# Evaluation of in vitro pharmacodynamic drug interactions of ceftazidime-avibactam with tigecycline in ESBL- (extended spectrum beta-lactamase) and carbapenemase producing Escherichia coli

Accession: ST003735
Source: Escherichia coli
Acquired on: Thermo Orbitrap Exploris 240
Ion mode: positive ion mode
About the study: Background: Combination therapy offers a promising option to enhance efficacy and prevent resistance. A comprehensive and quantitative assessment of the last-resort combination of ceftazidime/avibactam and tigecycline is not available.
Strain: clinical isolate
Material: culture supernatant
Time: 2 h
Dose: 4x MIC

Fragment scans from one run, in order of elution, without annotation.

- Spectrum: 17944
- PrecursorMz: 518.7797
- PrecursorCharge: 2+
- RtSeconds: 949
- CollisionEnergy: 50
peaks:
[129.102, 383]
[165.505, 127]
[228.424, 1000]
[391.256, 138]
[524.300, 252]
[552.290, 445]
//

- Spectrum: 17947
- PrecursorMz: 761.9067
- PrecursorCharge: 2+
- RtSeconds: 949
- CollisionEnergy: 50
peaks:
[163.881, 428]
[175.185, 371]
[228.402, 838]
[228.432, 799]
[383.908, 407]
[577.649, 358]
[761.904, 1000]
//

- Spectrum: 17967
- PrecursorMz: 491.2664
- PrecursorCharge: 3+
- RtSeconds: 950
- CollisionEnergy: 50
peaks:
[228.395, 291]
[228.426, 1000]
[240.094, 152]
[1429.129, 161]
//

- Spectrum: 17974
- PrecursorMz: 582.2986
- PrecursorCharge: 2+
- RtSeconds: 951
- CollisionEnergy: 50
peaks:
[155.081, 220]
[171.077, 276]
[187.363, 111]
[196.310, 106]
[197.102, 271]
[228.421, 460]
[268.129, 157]
[582.299, 1000]
[950.472, 311]
[961.494, 126]
[997.726, 117]
[1081.068, 128]
//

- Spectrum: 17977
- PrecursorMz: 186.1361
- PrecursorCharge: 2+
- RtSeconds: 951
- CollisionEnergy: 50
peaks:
[69.070, 41]
[84.081, 1000]
[86.096, 98]
[140.144, 73]
[228.417, 484]
//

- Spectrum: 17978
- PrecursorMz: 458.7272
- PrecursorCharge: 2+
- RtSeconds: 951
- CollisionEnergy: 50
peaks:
[96.096, 146]
[102.054, 195]
[108.884, 151]
[122.513, 172]
[129.103, 417]
[141.067, 149]
[159.077, 169]
[186.124, 147]
[228.410, 1000]
[288.996, 133]
[430.877, 148]
//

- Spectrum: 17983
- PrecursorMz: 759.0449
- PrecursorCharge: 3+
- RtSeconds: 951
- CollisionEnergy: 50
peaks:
[215.161, 150]
[226.223, 144]
[228.406, 1000]
[228.437, 319]
[237.016, 164]
[308.851, 139]
[911.439, 295]
[2097.909, 186]
//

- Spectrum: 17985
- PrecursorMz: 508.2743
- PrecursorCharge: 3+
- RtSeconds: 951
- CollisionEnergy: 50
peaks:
[178.141, 241]
[221.790, 254]
[228.413, 1000]
[337.432, 235]
[484.775, 275]
[626.331, 441]
//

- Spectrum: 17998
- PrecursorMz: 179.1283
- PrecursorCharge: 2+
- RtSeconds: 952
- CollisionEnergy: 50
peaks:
[72.081, 158]
[84.081, 1000]
[129.102, 46]
[130.086, 111]
[147.113, 79]
[228.410, 89]
//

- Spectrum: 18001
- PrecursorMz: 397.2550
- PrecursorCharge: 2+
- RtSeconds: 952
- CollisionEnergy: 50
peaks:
[84.081, 1000]
[97.701, 78]
[110.071, 979]
[129.102, 285]
[142.806, 77]
[143.594, 77]
[156.076, 885]
[228.410, 301]
[231.125, 82]
[269.162, 77]
[320.744, 97]
[397.257, 125]
[607.378, 81]
[774.340, 96]
//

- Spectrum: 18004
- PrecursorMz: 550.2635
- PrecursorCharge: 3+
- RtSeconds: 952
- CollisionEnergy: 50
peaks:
[175.110, 208]
[228.407, 1000]
[228.455, 280]
[322.708, 223]
[870.396, 244]
//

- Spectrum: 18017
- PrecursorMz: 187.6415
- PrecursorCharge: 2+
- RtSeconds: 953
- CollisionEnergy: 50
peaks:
[72.081, 164]
[84.081, 1000]
[85.084, 84]
[129.102, 80]
[130.086, 109]
[147.113, 126]
[228.401, 41]
//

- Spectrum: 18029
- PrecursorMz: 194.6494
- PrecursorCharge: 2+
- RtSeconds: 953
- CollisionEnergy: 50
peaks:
[69.070, 85]
[70.065, 222]
[77.624, 73]
[84.081, 1000]
[86.096, 213]
[115.755, 72]
[135.044, 82]
[228.426, 259]
[242.616, 71]
[263.113, 73]
[329.538, 106]
//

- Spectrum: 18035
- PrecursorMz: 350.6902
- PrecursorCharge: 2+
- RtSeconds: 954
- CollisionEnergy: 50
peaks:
[84.081, 898]
[116.994, 288]
[122.800, 319]
[139.636, 286]
[144.487, 363]
[228.404, 1000]
[228.435, 751]
[244.919, 355]
[383.012, 303]
[401.533, 347]
[457.210, 322]
//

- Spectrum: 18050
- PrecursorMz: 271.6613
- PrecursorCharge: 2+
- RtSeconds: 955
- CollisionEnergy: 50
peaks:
[62.154, 42]
[70.065, 1000]
[81.694, 41]
[115.087, 53]
[127.087, 87]
[228.403, 354]
[228.435, 257]
[232.140, 69]
[234.638, 46]
[277.130, 41]
//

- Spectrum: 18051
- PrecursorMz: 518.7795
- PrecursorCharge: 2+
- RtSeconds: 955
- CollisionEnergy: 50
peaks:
[129.102, 487]
[136.199, 144]
[220.748, 139]
[228.395, 333]
[228.426, 1000]
[524.297, 170]
[552.283, 265]
[728.206, 163]
//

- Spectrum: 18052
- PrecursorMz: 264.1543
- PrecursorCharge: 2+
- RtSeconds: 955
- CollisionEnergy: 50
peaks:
[56.049, 150]
[70.065, 344]
[71.069, 104]
[84.044, 635]
[84.081, 1000]
[86.096, 628]
[102.055, 218]
[110.071, 467]
[130.050, 161]
[148.059, 109]
[228.397, 343]
[228.429, 894]
[231.124, 155]
[249.135, 308]
//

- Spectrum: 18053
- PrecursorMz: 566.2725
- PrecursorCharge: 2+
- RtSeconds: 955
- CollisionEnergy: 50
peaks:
[129.103, 198]
[228.406, 1000]
[228.438, 322]
[574.217, 62]
[657.969, 60]
[759.406, 62]
//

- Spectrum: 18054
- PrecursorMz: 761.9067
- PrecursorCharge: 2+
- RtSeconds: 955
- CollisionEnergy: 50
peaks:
[228.425, 1000]
[267.086, 164]
[290.328, 170]
[295.360, 174]
[307.981, 156]
[373.505, 170]
[514.004, 156]
[534.809, 165]
[761.900, 180]
//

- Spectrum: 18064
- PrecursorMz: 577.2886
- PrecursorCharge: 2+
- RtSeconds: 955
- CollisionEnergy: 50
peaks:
[123.476, 128]
[154.513, 126]
[173.258, 115]
[191.293, 118]
[228.418, 1000]
[306.050, 131]
[458.126, 132]
[577.291, 226]
[720.930, 127]
//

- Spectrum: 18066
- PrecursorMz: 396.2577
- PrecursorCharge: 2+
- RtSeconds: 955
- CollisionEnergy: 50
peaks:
[84.081, 288]
[108.285, 123]
[118.532, 131]
[124.131, 111]
[126.385, 135]
[151.084, 365]
[169.095, 334]
[228.411, 749]
[268.162, 604]
[396.259, 1000]
[414.257, 130]
[716.164, 124]
//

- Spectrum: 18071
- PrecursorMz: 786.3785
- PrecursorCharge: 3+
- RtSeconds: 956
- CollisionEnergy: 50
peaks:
[228.399, 594]
[228.431, 1000]
[250.112, 300]
[393.121, 256]
[1415.224, 256]
[2023.632, 357]
//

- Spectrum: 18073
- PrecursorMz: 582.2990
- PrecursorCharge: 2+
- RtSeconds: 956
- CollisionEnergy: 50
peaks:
[151.250, 61]
[182.646, 57]
[228.417, 1000]
[269.351, 56]
[390.849, 68]
[423.109, 60]
[432.141, 65]
[748.970, 74]
[1003.914, 74]
//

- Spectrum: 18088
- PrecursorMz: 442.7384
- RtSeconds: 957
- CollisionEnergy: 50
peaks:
[70.065, 630]
[84.044, 290]
[84.080, 969]
[110.071, 1000]
[110.097, 255]
[129.103, 285]
[156.077, 424]
//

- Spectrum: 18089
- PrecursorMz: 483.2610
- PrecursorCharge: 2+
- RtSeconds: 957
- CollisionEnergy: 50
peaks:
[120.181, 218]
[129.102, 550]
[228.423, 1000]
[243.159, 238]
[333.069, 214]
[481.251, 702]
[797.645, 260]
//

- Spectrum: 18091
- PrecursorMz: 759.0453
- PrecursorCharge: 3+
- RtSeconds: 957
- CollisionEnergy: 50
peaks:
[158.199, 163]
[176.563, 173]
[228.411, 1000]
[307.808, 224]
[821.503, 184]
[988.984, 290]
//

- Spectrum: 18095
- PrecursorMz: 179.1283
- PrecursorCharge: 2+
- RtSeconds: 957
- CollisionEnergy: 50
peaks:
[56.049, 45]
[72.081, 177]
[84.081, 1000]
[129.102, 62]
[130.086, 124]
[147.113, 102]
//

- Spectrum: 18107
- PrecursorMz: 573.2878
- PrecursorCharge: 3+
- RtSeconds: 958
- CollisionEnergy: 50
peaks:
[222.460, 311]
[228.404, 1000]
[228.435, 712]
[310.862, 285]
[750.421, 306]
//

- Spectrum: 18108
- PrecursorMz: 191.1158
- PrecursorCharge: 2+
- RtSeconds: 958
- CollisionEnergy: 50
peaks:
[55.345, 41]
[55.755, 41]
[67.534, 49]
[70.065, 1000]
[72.318, 44]
[84.081, 204]
[110.071, 351]
[156.076, 288]
[228.396, 138]
[228.428, 474]
[272.282, 45]
[278.748, 49]
//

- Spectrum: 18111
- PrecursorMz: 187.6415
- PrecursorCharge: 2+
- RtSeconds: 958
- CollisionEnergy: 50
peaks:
[56.049, 42]
[72.081, 163]
[84.081, 1000]
[129.102, 82]
[130.086, 129]
[147.113, 105]
//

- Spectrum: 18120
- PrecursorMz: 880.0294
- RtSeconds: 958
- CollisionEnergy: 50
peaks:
[115.192, 270]
[202.645, 316]
[228.398, 343]
[228.424, 1000]
[753.864, 312]
//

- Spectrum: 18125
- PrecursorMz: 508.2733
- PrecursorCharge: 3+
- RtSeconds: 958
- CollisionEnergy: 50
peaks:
[228.411, 1000]
[504.389, 445]
[950.458, 524]
[1280.862, 573]
[1345.115, 603]
[1446.217, 502]
//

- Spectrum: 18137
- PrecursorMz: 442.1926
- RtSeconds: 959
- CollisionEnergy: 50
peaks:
[51.991, 417]
[70.065, 743]
[84.081, 898]
[110.071, 1000]
[156.077, 834]
[249.054, 440]
//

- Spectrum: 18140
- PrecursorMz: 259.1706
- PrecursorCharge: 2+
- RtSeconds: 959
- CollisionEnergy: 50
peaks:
[69.070, 41]
[84.044, 158]
[84.081, 1000]
[85.084, 83]
[86.096, 204]
[102.055, 50]
[129.102, 152]
[228.417, 57]
//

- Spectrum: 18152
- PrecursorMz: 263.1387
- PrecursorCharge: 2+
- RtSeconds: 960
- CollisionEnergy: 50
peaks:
[70.065, 1000]
[84.045, 131]
[84.081, 234]
[86.096, 211]
[102.055, 56]
[110.071, 118]
[129.101, 53]
[130.050, 76]
[172.847, 59]
[174.629, 50]
[188.256, 48]
[228.401, 410]
[228.433, 416]
[249.134, 120]
//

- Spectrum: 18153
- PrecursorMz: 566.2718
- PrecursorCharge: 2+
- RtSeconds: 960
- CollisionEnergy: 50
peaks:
[129.102, 1000]
[131.324, 161]
[228.402, 682]
[228.434, 521]
[280.827, 197]
[298.239, 153]
[946.428, 290]
//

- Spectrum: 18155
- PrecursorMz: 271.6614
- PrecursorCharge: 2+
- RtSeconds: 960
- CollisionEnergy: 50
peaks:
[63.079, 120]
[65.427, 126]
[70.065, 1000]
[79.601, 123]
[91.704, 115]
[108.349, 120]
[112.111, 121]
[228.418, 583]
[242.564, 125]
[356.990, 150]
//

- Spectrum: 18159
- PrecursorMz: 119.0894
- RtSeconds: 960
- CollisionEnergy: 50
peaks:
[56.057, 262]
[72.081, 344]
[73.084, 1000]
[74.060, 234]
//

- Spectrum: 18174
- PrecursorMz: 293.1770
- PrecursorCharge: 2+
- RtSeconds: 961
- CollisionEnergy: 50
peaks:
[70.065, 1000]
[84.081, 387]
[84.862, 170]
[201.261, 139]
[228.417, 824]
[333.916, 142]
[345.444, 143]
[388.740, 146]
//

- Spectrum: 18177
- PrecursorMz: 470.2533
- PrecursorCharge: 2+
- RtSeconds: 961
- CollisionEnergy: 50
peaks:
[204.549, 188]
[228.400, 837]
[228.433, 1000]
[323.393, 175]
//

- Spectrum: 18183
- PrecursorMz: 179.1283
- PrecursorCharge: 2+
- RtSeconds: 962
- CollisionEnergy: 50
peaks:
[56.049, 44]
[72.081, 158]
[84.081, 1000]
[129.102, 71]
[130.086, 115]
[147.113, 100]
//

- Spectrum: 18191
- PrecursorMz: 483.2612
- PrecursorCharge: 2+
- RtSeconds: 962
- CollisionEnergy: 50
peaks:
[104.401, 213]
[133.846, 216]
[135.529, 187]
[207.427, 216]
[228.406, 1000]
[228.437, 304]
[458.964, 225]
[481.251, 516]
[743.788, 217]
[793.446, 203]
//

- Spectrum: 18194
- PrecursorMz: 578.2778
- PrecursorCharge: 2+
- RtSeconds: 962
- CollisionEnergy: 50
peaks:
[127.087, 112]
[228.392, 69]
[228.417, 1000]
[228.875, 54]
[274.423, 60]
[419.725, 55]
[512.482, 53]
[578.275, 81]
//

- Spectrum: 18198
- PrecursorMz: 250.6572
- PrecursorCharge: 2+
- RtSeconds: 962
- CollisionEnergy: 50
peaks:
[56.049, 48]
[84.044, 163]
[84.081, 1000]
[86.096, 175]
[102.055, 45]
[110.071, 214]
[129.102, 110]
[178.134, 52]
[228.407, 42]
//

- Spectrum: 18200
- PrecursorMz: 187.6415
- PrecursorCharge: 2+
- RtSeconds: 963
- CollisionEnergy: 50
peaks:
[56.049, 46]
[72.081, 151]
[84.081, 1000]
[129.102, 80]
[130.086, 126]
[147.113, 117]
//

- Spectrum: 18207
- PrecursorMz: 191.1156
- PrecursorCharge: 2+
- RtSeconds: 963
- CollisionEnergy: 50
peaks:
[50.839, 107]
[54.289, 95]
[62.786, 107]
[67.794, 89]
[70.065, 1000]
[84.081, 242]
[89.622, 99]
[92.746, 100]
[110.071, 329]
[120.264, 102]
[156.077, 170]
[226.303, 100]
[228.403, 169]
[228.432, 207]
//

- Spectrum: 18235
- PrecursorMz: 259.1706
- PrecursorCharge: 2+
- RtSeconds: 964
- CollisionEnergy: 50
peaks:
[56.049, 45]
[84.044, 167]
[84.081, 1000]
[86.096, 169]
[102.055, 48]
[129.102, 133]
[130.050, 51]
//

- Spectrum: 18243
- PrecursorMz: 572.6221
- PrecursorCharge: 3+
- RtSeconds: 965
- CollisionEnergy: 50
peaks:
[156.275, 251]
[177.102, 429]
[228.408, 1000]
[730.382, 264]
[745.216, 308]
[1469.194, 287]
//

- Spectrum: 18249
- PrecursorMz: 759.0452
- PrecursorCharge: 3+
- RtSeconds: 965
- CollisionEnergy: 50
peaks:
[191.120, 114]
[205.209, 127]
[228.396, 306]
[228.428, 1000]
[275.538, 120]
[373.823, 114]
[445.497, 114]
[997.007, 116]
[1100.392, 119]
[1945.965, 131]
//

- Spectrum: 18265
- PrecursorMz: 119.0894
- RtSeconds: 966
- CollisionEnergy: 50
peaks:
[42.935, 140]
[73.084, 1000]
[91.055, 158]
[119.089, 173]
//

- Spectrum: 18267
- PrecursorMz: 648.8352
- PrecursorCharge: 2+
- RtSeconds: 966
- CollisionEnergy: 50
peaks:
[228.350, 170]
[228.417, 1000]
[228.476, 146]
[499.834, 153]
[669.281, 160]
//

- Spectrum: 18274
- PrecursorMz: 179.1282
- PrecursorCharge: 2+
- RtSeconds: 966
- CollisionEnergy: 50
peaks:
[51.697, 57]
[56.049, 73]
[60.288, 58]
[72.081, 182]
[84.081, 1000]
[88.858, 61]
[107.661, 64]
[113.902, 59]
[117.450, 81]
[130.086, 114]
[228.414, 249]
[236.928, 61]
[251.053, 59]
//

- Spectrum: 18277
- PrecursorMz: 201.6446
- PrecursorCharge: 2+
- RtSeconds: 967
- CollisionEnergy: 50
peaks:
[55.054, 257]
[60.056, 79]
[70.065, 165]
[72.081, 1000]
[73.084, 68]
[84.081, 444]
[116.071, 52]
[129.102, 54]
[175.119, 210]
[228.407, 126]
[303.212, 79]
//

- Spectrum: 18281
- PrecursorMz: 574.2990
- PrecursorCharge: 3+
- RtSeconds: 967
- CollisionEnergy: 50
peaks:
[171.075, 77]
[228.412, 1000]
[299.138, 53]
[349.573, 47]
[353.919, 51]
[371.353, 53]
[382.762, 51]
[574.297, 90]
[713.293, 67]
[714.601, 52]
[767.378, 85]
//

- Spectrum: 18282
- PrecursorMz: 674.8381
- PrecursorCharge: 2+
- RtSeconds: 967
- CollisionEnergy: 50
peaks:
[197.103, 1000]
[228.413, 990]
[658.154, 847]
//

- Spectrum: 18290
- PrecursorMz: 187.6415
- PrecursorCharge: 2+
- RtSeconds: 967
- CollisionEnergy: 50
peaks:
[56.049, 49]
[70.065, 185]
[72.081, 203]
[84.044, 56]
[84.081, 1000]
[96.045, 209]
[100.039, 55]
[129.102, 66]
[130.086, 129]
[142.050, 104]
[147.113, 107]
[158.031, 40]
[228.405, 277]
[228.438, 124]
//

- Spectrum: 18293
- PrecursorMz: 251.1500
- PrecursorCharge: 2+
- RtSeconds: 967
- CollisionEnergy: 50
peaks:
[56.049, 51]
[70.065, 70]
[82.053, 93]
[84.081, 427]
[86.096, 248]
[95.060, 47]
[110.071, 1000]
[129.102, 86]
[166.061, 136]
[178.134, 159]
[223.156, 91]
[228.423, 508]
[234.125, 72]
[251.150, 439]
//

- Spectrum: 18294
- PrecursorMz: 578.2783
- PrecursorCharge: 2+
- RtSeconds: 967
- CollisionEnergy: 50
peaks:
[127.087, 623]
[133.544, 320]
[136.215, 346]
[183.921, 252]
[198.780, 354]
[228.402, 679]
[228.431, 710]
[280.471, 290]
[542.768, 274]
[578.280, 1000]
//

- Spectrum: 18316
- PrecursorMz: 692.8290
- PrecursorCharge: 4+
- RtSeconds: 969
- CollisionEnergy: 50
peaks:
[228.404, 1000]
[228.436, 597]
[391.007, 201]
[732.364, 234]
[1131.852, 198]
[1403.215, 226]
//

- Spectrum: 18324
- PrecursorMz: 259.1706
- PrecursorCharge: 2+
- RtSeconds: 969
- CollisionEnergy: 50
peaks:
[56.049, 64]
[69.070, 46]
[84.044, 250]
[84.081, 1000]
[86.096, 181]
[102.055, 66]
[129.102, 130]
[130.050, 67]
[228.415, 85]
//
